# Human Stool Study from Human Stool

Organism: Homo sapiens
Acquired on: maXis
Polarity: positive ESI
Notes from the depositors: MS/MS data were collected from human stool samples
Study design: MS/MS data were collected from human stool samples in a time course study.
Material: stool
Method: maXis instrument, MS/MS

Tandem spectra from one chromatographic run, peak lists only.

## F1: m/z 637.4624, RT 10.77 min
++ 4-15% | 145.065; 146.091; 149.079; 155.094; 165.151; 166.090; 261.123; 287.131; 290.103; 323.249; 332.142; 338.203; 339.296; 341.207; 353.172; 358.226; 371.173; 374.222; 450.499; 510.458; 635.323
+++ 15-50% | 133.081; 321.237; 327.228; 337.238; 339.216; 340.217; 343.217; 356.211; 357.223; 375.230; 635.449; 637.460
++++ above 50% of base peak | 337.200; 355.211; 373.221

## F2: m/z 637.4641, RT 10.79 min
++ 4-15% | 131.076; 139.034; 144.075; 156.046; 188.111; 195.053; 253.128; 292.685; 301.034; 323.241; 340.197; 340.228; 341.173; 341.205; 343.142; 358.241; 374.225; 432.672; 451.250; 525.298
+++ 15-50% | 133.083; 321.233; 322.240; 338.200; 339.210; 343.251; 356.214; 357.223; 371.181; 373.226; 635.315; 635.460; 637.461
++++ above 50% of base peak | 337.199; 343.216; 355.211

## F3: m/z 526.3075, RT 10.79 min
++ 4-15% | 98.985; 102.066; 109.100; 109.118; 110.924; 119.039; 119.084; 147.119; 152.059; 155.049; 166.090; 168.096; 191.174; 205.122; 208.907; 232.120; 243.129; 244.004; 247.215; 249.110; 250.222; 287.188; 321.233; 335.144; 351.164; 408.191
+++ 15-50% | 106.048; 155.007; 173.018; 184.070; 260.045; 342.300; 343.308; 354.296; 355.213
++++ above 50% of base peak | 341.301

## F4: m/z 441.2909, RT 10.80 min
++ 4-15% | 95.085; 109.101; 119.081; 121.100; 131.085; 133.094; 135.113; 140.064; 146.106; 149.008; 149.097; 149.128; 161.127; 163.116; 163.148; 166.100; 175.144; 189.162; 191.177; 207.175; 215.211; 226.973; 245.191; 253.053; 285.208; 287.054; 308.166; 337.198; 339.219; 353.208; 376.193; 386.719; 425.405
+++ 15-50% | 165.089; 355.208
++++ above 50% of base peak | 441.291

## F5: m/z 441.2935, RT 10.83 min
+++ 15-50% | 107.087; 109.108; 119.085; 121.100; 125.092; 133.102; 135.117; 139.114; 140.067; 147.117; 149.095; 149.130; 159.112; 161.129; 163.145; 165.092; 173.131; 177.160; 186.064; 201.159; 205.153; 215.179; 219.166; 227.176; 234.193; 266.139; 276.197; 299.225; 301.106; 319.193; 355.208; 373.219; 374.236; 432.705; 439.275
++++ above 50% of base peak | 441.291

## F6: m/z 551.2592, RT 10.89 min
+ below 4% | 166.089; 213.120; 379.188; 408.230; 417.196; 421.211; 422.228; 423.247; 435.211; 436.225; 449.232; 450.239; 452.251; 463.209; 464.215; 477.233; 478.216; 479.261; 480.239; 481.238; 494.221; 497.275; 507.237; 508.240; 509.239; 522.252; 525.266; 535.232; 537.242
++ 4-15% | 451.242; 495.269; 496.274; 536.239
+++ 15-50% | 523.264; 524.268
++++ above 50% of base peak | 551.258

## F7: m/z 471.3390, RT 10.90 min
++ 4-15% | 71.104; 98.985; 115.073; 129.064; 151.071; 160.092; 165.049; 168.009; 180.102; 183.118; 187.031; 189.048; 191.144; 198.026; 212.975; 215.121; 223.148; 231.137; 287.239; 297.960; 299.151; 329.135; 337.010; 337.208; 353.979; 355.208; 356.977; 361.158; 361.963; 365.238; 407.289; 419.042; 426.291
+++ 15-50% | 155.009; 321.271
++++ above 50% of base peak | 471.340

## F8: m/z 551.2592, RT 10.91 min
+ below 4% | 239.110; 281.124; 343.151; 344.163; 407.214; 408.222; 421.203; 422.241; 424.253; 435.211; 436.220; 449.228; 450.230; 452.250; 463.211; 477.225; 478.223; 493.220; 494.224; 497.274; 507.237; 509.242; 522.253; 525.275; 534.237; 535.227; 537.239
++ 4-15% | 423.249; 451.243; 495.270; 496.276; 508.242; 536.236
+++ 15-50% | 523.265; 524.266
++++ above 50% of base peak | 551.259

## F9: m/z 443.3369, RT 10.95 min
++ 4-15% | 66.889; 105.073; 107.085; 109.100; 111.079; 119.085; 122.097; 133.100; 134.108; 134.981; 135.118; 136.078; 149.093; 163.110; 163.144; 168.109; 175.149; 177.159; 189.161; 195.167; 201.158; 203.178; 205.124; 217.196; 229.201; 248.174; 249.184; 313.128; 325.255; 354.693; 355.216; 408.083; 440.855; 441.296
+++ 15-50% | 166.091
++++ above 50% of base peak | 165.089

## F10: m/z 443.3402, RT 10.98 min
++ 4-15% | 109.102; 110.103; 122.075; 127.984; 128.061; 135.111; 137.096; 140.111; 145.015; 145.101; 147.115; 149.094; 150.135; 151.068; 161.131; 163.148; 164.147; 166.090; 175.146; 202.166; 203.172; 208.181; 215.175; 230.199; 247.203; 253.120; 276.855; 281.096; 317.236; 337.206; 339.211; 371.364; 424.365; 427.351; 441.296
++++ above 50% of base peak | 165.089

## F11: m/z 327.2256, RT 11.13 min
++ 4-15% | 99.041; 118.016; 121.106; 123.121; 133.096; 141.088; 143.107; 149.006; 151.039; 151.144; 158.104; 162.098; 167.134; 182.973; 185.133; 193.047; 196.015; 205.044; 206.073; 218.073; 223.136; 227.013; 247.103; 257.172; 265.186; 275.157; 282.277; 285.283; 302.977; 308.290; 312.201; 314.696; 322.041
+++ 15-50% | 285.166; 325.216
++++ above 50% of base peak | 327.226

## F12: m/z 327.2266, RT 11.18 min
++ 4-15% | 58.023; 95.049; 95.085; 96.094; 115.050; 119.078; 135.069; 135.123; 137.130; 138.044; 145.096; 147.088; 149.127; 152.996; 159.109; 161.137; 190.080; 191.172; 217.067; 217.088; 229.123; 239.154; 247.989; 249.054; 251.907; 257.066; 260.122; 267.174; 271.241; 283.298; 290.263; 302.102; 323.988; 325.170
+++ 15-50% | 325.211
++++ above 50% of base peak | 327.226

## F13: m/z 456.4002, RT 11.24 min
++ 4-15% | 133.069; 160.077; 191.142; 193.085; 200.147; 212.207; 217.156; 369.236; 398.278; 417.146; 419.226
+++ 15-50% | 79.931; 95.085; 123.114; 137.056; 137.096; 144.102; 149.097; 150.112; 151.112; 161.131; 163.107; 165.089; 188.923; 189.161; 190.187; 203.175; 204.174; 205.192; 255.209; 297.083; 341.182; 397.329
++++ above 50% of base peak | 191.177; 229.215; 456.401

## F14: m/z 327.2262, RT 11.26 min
++ 4-15% | 91.903; 107.085; 133.990; 140.996; 152.998; 153.073; 157.103; 161.001; 165.116; 165.139; 173.131; 179.005; 181.187; 184.890; 187.140; 195.009; 198.083; 203.094; 225.080; 229.069; 239.105; 243.877; 248.155; 248.227; 261.227; 266.152; 269.219; 276.254; 285.176; 290.243; 303.230; 309.212; 309.300; 321.193; 325.221
++++ above 50% of base peak | 327.224

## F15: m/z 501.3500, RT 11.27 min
++ 4-15% | 114.095; 136.073; 140.159; 145.024; 146.033; 151.883; 159.115; 161.135; 189.162; 193.120; 201.163; 207.053; 211.149; 212.213; 212.987; 221.110; 234.152; 235.093; 248.133; 273.183; 301.143; 327.123; 327.332; 334.204; 335.247; 351.266; 361.269; 409.306; 418.250; 443.725; 482.314; 487.347; 498.366; 498.406; 499.349
++++ above 50% of base peak | 501.354

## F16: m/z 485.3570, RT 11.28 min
+ below 4% | 111.075; 147.074; 165.089; 175.112; 181.048; 185.117; 187.029; 227.053; 229.073; 239.038; 260.996; 279.172; 286.093; 397.277; 423.119; 453.260
++ 4-15% | 139.114; 151.113; 167.107; 172.077; 187.074; 203.071; 231.088; 269.226; 275.201; 279.033; 302.687; 321.271; 324.712; 345.246; 353.730; 467.178; 482.323; 482.358; 483.349
++++ above 50% of base peak | 485.357

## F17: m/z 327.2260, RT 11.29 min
++ 4-15% | 97.100; 107.085; 108.050; 120.072; 124.115; 126.085; 135.088; 135.111; 137.086; 137.154; 150.049; 153.020; 158.945; 161.103; 174.124; 178.989; 183.956; 192.858; 196.068; 197.002; 200.130; 203.037; 211.141; 214.877; 215.023; 256.156; 261.259; 262.153; 263.229; 267.123; 275.264; 303.199; 308.245; 315.667
+++ 15-50% | 325.210
++++ above 50% of base peak | 327.227

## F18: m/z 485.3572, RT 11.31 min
++ 4-15% | 92.990; 121.063; 121.102; 143.012; 144.021; 148.987; 153.000; 159.118; 163.104; 165.024; 167.104; 172.878; 175.090; 187.140; 191.027; 216.173; 219.208; 223.071; 223.202; 235.160; 240.148; 258.117; 258.251; 261.002; 305.926; 321.290; 331.173; 335.168; 377.115; 380.011; 387.237; 406.144; 437.085; 482.334
+++ 15-50% | 483.349
++++ above 50% of base peak | 485.356

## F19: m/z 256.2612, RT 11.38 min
++ 4-15% | 100.077; 102.091; 109.111; 116.969; 117.070; 117.100; 122.100; 129.071; 130.961; 133.099; 135.076; 135.870; 147.072; 157.105; 158.061; 159.121; 160.100; 161.136; 165.899; 166.081; 167.145; 186.177; 187.124; 187.873; 189.057; 189.128; 190.879; 192.878; 199.142; 199.167; 209.110; 210.924; 227.898; 231.054; 233.055
++++ above 50% of base peak | 256.261

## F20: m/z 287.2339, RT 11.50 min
++ 4-15% | 117.065; 121.098; 121.122; 123.115; 131.083; 137.136; 145.104; 156.089; 163.114; 163.142; 173.135; 183.118; 185.133; 191.145; 201.052; 228.180; 241.197
+++ 15-50% | 105.072; 119.086; 123.079; 133.102; 135.116; 137.094; 143.082; 147.116; 151.109; 161.133; 171.119; 175.149; 199.149; 201.156; 213.163; 227.178; 269.221; 285.218
++++ above 50% of base peak | 287.232

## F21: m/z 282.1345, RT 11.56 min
+ below 4% | 182.089; 196.095; 219.090; 220.096; 236.124
++ 4-15% | 193.077; 194.085; 195.093; 199.074; 200.084; 201.092; 202.096; 206.083; 209.107; 213.091; 216.112; 217.120; 221.105; 226.096; 228.094; 233.106; 234.111; 235.115; 241.118; 253.129
+++ 15-50% | 207.090; 208.096; 214.097; 215.106; 223.117; 229.120; 231.118; 243.118
++++ above 50% of base peak | 222.113; 252.123

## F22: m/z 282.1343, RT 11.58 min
+ below 4% | 181.082; 205.076; 213.088; 236.108; 245.106
++ 4-15% | 193.077; 194.086; 199.078; 200.082; 201.091; 202.097; 206.085; 209.105; 216.113; 218.084; 219.090; 228.094; 233.106; 234.108; 235.103; 241.118; 243.118; 253.125
+++ 15-50% | 207.090; 208.096; 214.098; 215.105; 221.103; 223.117; 229.122; 231.118
++++ above 50% of base peak | 222.113; 252.124

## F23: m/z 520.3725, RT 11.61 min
++ 4-15% | 47.046; 105.069; 125.129; 130.050; 131.095; 140.069; 143.080; 146.092; 163.150; 178.110; 181.077; 182.047; 187.064; 188.101; 191.137; 194.100; 217.162; 249.114; 293.210; 306.303; 313.217; 315.120; 339.214; 446.336; 447.346; 455.293; 463.212; 476.326; 477.151; 502.368; 502.444; 520.376
+++ 15-50% | 155.008; 349.362; 366.372
++++ above 50% of base peak | 348.360

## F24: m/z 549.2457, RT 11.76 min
+ below 4% | 102.069; 131.070; 142.031; 144.081; 148.037; 161.049; 196.043; 264.094; 286.042; 305.282; 408.177; 410.360; 412.364; 423.271; 433.190; 447.215; 449.259; 449.324; 458.186; 462.236; 475.201; 489.337; 491.245; 492.230; 495.266; 534.215; 535.229; 536.257; 546.394
++ 4-15% | 490.224; 521.248; 522.253; 523.270; 524.273; 547.219
++++ above 50% of base peak | 549.244

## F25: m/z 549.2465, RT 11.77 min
+ below 4% | 93.071; 97.098; 139.039; 154.829; 155.002; 181.051; 183.040; 193.903; 255.164; 295.198; 392.299; 449.242; 461.231; 462.239; 471.924; 476.951; 477.204; 477.249; 479.253; 490.231; 490.974; 491.239; 492.208; 493.258; 494.264; 506.234; 522.248; 523.260; 524.266; 534.216; 536.247; 546.478; 546.964; 547.393
++ 4-15% | 521.251
++++ above 50% of base peak | 549.245

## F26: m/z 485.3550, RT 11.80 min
++ 4-15% | 107.068; 129.066; 130.068; 154.943; 156.103; 161.042; 161.987; 174.896; 178.917; 180.944; 189.949; 192.067; 200.029; 260.139; 281.128; 281.248; 285.122; 295.222; 297.802; 327.216; 361.216; 384.293; 390.085; 443.130; 454.441; 483.292
+++ 15-50% | 140.067; 147.117; 197.081; 321.270; 322.279; 371.227; 410.670; 482.364; 483.370
++++ above 50% of base peak | 485.352

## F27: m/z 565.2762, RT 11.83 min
++ 4-15% | 122.099; 144.109; 146.094; 150.997; 176.995; 188.011; 195.178; 197.121; 199.052; 213.123; 229.136; 282.974; 283.265; 297.185; 352.254; 432.229; 493.770; 500.135; 501.134; 504.245; 508.236; 515.132; 518.113; 532.744; 533.245; 534.255; 535.230; 545.899; 562.421; 563.420
+++ 15-50% | 104.106; 124.996; 184.070; 507.230
++++ above 50% of base peak | 563.258; 565.276

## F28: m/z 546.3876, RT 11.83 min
+++ 15-50% | 95.085; 96.975; 109.099; 111.075; 119.084; 146.097; 147.109; 149.130; 161.097; 166.042; 175.146; 178.123; 181.053; 186.127; 195.001; 203.111; 205.118; 227.961; 246.177; 269.229; 306.099; 309.087; 331.368; 351.266; 363.147; 375.376; 392.391; 393.398; 462.217; 490.242; 493.247; 521.258; 528.381; 531.194; 546.383
++++ above 50% of base peak | 374.373

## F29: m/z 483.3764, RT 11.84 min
++ 4-15% | 107.079; 123.118; 133.101; 149.971; 150.080; 155.062; 156.994; 159.994; 161.133; 165.090; 176.997; 177.180; 178.960; 195.996; 220.971; 221.936; 225.154; 226.190; 228.189; 229.220; 231.888; 233.073; 244.915; 257.922; 294.710; 315.797; 321.281; 340.025; 369.280; 400.383; 438.152; 441.333
+++ 15-50% | 191.040; 399.313; 481.357
++++ above 50% of base peak | 483.378

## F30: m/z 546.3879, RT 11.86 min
+++ 15-50% | 125.100; 135.113; 145.082; 147.031; 161.128; 165.098; 166.093; 185.889; 199.086; 201.102; 219.096; 222.985; 262.241; 270.081; 279.156; 331.171; 336.906; 341.176; 342.302; 363.248; 363.964; 373.207; 375.372; 392.388; 393.379; 471.221; 472.346; 477.259; 484.014; 521.249; 528.378; 529.380; 543.403; 544.342
++++ above 50% of base peak | 155.007; 374.373

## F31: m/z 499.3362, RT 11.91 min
++ 4-15% | 112.854; 121.098; 133.106; 134.970; 137.054; 143.123; 155.010; 156.942; 185.130; 188.061; 191.030; 191.173; 198.080; 217.168; 225.743; 226.915; 258.935; 259.105; 276.168; 323.738; 325.110; 329.006; 347.755; 358.987; 370.306; 394.366; 411.366; 413.221; 422.089; 447.321; 459.304; 481.315; 493.277; 497.355; 497.697
++++ above 50% of base peak | 499.339

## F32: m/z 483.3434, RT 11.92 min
++ 4-15% | 114.948; 129.980; 166.098; 171.090; 196.066; 203.060; 203.100; 215.175; 218.088; 242.133; 266.948; 271.069; 279.109; 305.231; 308.972; 319.202; 322.275; 324.261; 332.147; 335.251; 336.246; 339.307; 340.961; 365.163; 404.667; 405.115; 417.393; 420.237; 447.397; 454.379; 466.347; 480.344; 480.373; 481.259; 481.359
++++ above 50% of base peak | 483.346

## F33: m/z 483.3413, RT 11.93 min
++ 4-15% | 111.077; 129.023; 158.925; 165.092; 177.153; 179.085; 186.062; 194.113; 208.015; 226.063; 235.165; 240.136; 242.148; 275.996; 293.210; 294.948; 313.041; 316.098; 325.199; 334.236; 337.199; 343.228; 347.154; 350.086; 351.240; 368.940; 396.178; 465.327; 480.390; 481.252; 481.450; 481.524
+++ 15-50% | 327.227; 453.363; 481.357
++++ above 50% of base peak | 483.344

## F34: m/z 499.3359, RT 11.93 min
++ 4-15% | 109.103; 129.102; 149.125; 165.088; 165.126; 168.097; 172.079; 177.161; 182.079; 203.023; 212.028; 217.211; 237.114; 237.142; 238.067; 246.086; 256.178; 257.076; 263.029; 271.088; 286.143; 289.294; 309.034; 321.211; 338.696; 341.188; 351.243; 354.200; 354.361; 355.916; 395.866; 411.343; 483.231; 497.364; 497.771
++++ above 50% of base peak | 499.336

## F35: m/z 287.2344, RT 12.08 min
++ 4-15% | 159.114; 177.165; 227.180; 243.204
+++ 15-50% | 91.057; 107.085; 109.098; 123.113; 125.092; 133.098; 135.079; 145.101; 147.114; 151.115; 153.021; 161.093; 161.135; 163.106; 163.143; 165.126; 166.093; 171.121; 171.162; 173.132; 175.148; 201.058; 213.159; 215.890; 215.912; 217.158; 230.197; 231.172; 244.186; 269.218; 285.218
++++ above 50% of base peak | 287.233

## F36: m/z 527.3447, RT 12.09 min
++ 4-15% | 97.102; 112.114; 117.893; 119.084; 144.080; 159.115; 173.042; 173.126; 184.068; 195.137; 213.071; 215.095; 216.061; 221.169; 224.865; 225.103; 243.123; 244.008; 245.044; 254.915; 284.843; 296.291; 327.227; 337.268; 338.271; 338.298; 341.323; 368.002; 507.670; 523.343
+++ 15-50% | 144.043; 162.053; 172.036; 191.052; 278.285
++++ above 50% of base peak | 190.048

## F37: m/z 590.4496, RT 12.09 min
++ 4-15% | 134.020; 203.136; 221.131; 277.222; 337.194
+++ 15-50% | 62.985; 75.937; 102.069; 105.107; 116.076; 125.002; 173.019; 180.105; 185.068; 195.056; 205.124; 229.078; 240.090; 293.169; 303.112; 319.192; 323.177; 324.042; 329.951; 337.269; 343.214; 376.088; 380.185; 397.267; 409.358; 489.407; 572.326; 588.439
++++ above 50% of base peak | 104.107; 184.073; 590.446

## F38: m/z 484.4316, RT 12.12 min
+++ 15-50% | 121.104; 137.128; 140.102; 144.104; 149.135; 163.160; 168.032; 177.121; 200.158; 215.178; 216.909; 226.091; 247.200; 249.095; 262.948; 265.147; 273.975; 299.152; 304.009; 306.137; 335.249; 339.317; 356.208; 358.116; 382.276; 396.926; 426.349; 428.935; 435.257; 465.438; 482.356
++++ above 50% of base peak | 201.169; 465.330; 466.328; 481.342; 484.431

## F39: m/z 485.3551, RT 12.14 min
+ below 4% | 94.072; 95.085; 96.094; 121.098; 145.102; 171.081; 189.187; 199.944; 206.001; 210.116; 217.950; 228.840; 291.235; 292.006; 295.242; 295.969; 296.928; 300.105; 318.214; 321.274; 331.335; 335.245; 337.153; 347.368; 360.128; 386.125; 387.200; 396.197; 412.327; 413.264; 425.057; 466.320; 483.151
++ 4-15% | 465.334; 483.342
++++ above 50% of base peak | 485.355

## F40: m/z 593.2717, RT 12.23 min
++ 4-15% | 105.107; 109.100; 112.030; 125.040; 126.087; 145.113; 151.077; 177.109; 180.096; 183.048; 186.086; 190.006; 195.039; 210.121; 211.102; 235.028; 247.194; 265.164; 279.218; 281.135; 334.338; 342.676; 345.177; 374.358; 409.353; 470.256; 494.030; 534.251; 561.350; 590.444; 591.252; 591.462
+++ 15-50% | 104.108; 337.267; 339.287
++++ above 50% of base peak | 593.269
